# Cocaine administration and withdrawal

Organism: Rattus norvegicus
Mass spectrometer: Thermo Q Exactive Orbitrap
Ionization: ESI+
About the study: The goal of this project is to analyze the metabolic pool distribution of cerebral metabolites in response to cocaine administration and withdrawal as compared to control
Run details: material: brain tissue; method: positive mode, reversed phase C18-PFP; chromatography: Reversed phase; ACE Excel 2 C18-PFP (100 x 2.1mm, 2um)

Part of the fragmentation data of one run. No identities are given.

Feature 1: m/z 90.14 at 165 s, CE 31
strong (>30%): 61.31 61.96 72.04
medium (5-30%): 60.55 90.17
weak (<5%): 59.71 73.17

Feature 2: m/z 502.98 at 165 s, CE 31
strong (>30%): 177.08 205.00 447.41 451.77
medium (5-30%): 206.18 333.09 449.24 483.70 484.87 488.62 493.98
weak (<5%): 334.14 448.30 454.77

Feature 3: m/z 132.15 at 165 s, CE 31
strong (>30%): 86.26

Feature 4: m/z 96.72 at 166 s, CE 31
strong (>30%): 55.17 69.19 79.08
medium (5-30%): 68.43 80.19 87.97
weak (<5%): 67.22

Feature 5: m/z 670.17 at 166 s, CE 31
strong (>30%): 590.12 595.99 596.69 658.36
medium (5-30%): 205.07 333.09 423.38 535.91 553.14 559.20 592.54 601.89 608.45 624.08 624.95 631.94 644.90 649.44 650.99 652.29 653.97 656.73 660.35 661.29
weak (<5%): 222.27 536.53 553.88 559.96 605.34 616.78 635.88 643.86 654.80 659.24

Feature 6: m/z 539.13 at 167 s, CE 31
strong (>30%): 377.23

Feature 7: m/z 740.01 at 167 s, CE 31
strong (>30%): 644.69 645.40 674.20 681.54
medium (5-30%): 235.21 263.11 334.05 449.18 526.75 541.28 550.52 551.33 569.41 578.10 606.45 629.78 663.96 664.65 669.52 670.25 674.93 676.01 682.27 687.22 687.89 692.44 698.90 705.50 720.55 721.45 725.66 726.49 731.02
weak (<5%): 696.60 701.83 718.33

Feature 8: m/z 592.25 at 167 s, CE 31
strong (>30%): 235.24 483.82 511.55
medium (5-30%): 236.14 263.12 264.11 425.74 426.36 434.82 440.30 448.84 484.50 503.97 512.57 513.34 516.04 552.73 558.94 559.62 566.93 569.30 578.27 578.99
weak (<5%): 276.16 334.20 430.14 449.88 457.33 504.80 531.54 540.72 544.05 562.05 567.82 582.69 583.46

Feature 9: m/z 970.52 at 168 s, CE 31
strong (>30%): 926.18 929.73 940.44 943.52 944.31 957.31
medium (5-30%): 840.26 886.57 890.19 891.44 893.15 895.22 896.87 900.45 913.59 916.80 917.65 920.66 922.37 924.28 925.32 930.99 934.87 936.40 937.08 937.85 938.67 941.36 946.72 947.47 948.60 954.03 955.96 958.09 959.21 959.84

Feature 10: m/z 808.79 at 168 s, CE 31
strong (>30%): 769.77 774.93 783.67 786.64 787.39 789.22 790.18 795.33 799.67
medium (5-30%): 623.61 630.60 677.17 704.14 708.37 709.12 747.65 760.89 764.67 767.23 767.99 770.96 772.03 775.89 776.59 777.96 778.90 779.87 780.82 781.87 784.45 785.62 792.96 794.04 796.36 797.64 798.38

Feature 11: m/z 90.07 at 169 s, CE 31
strong (>30%): 61.90 72.05
medium (5-30%): 60.13 60.98 73.08

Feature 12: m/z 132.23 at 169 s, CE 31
strong (>30%): 86.15
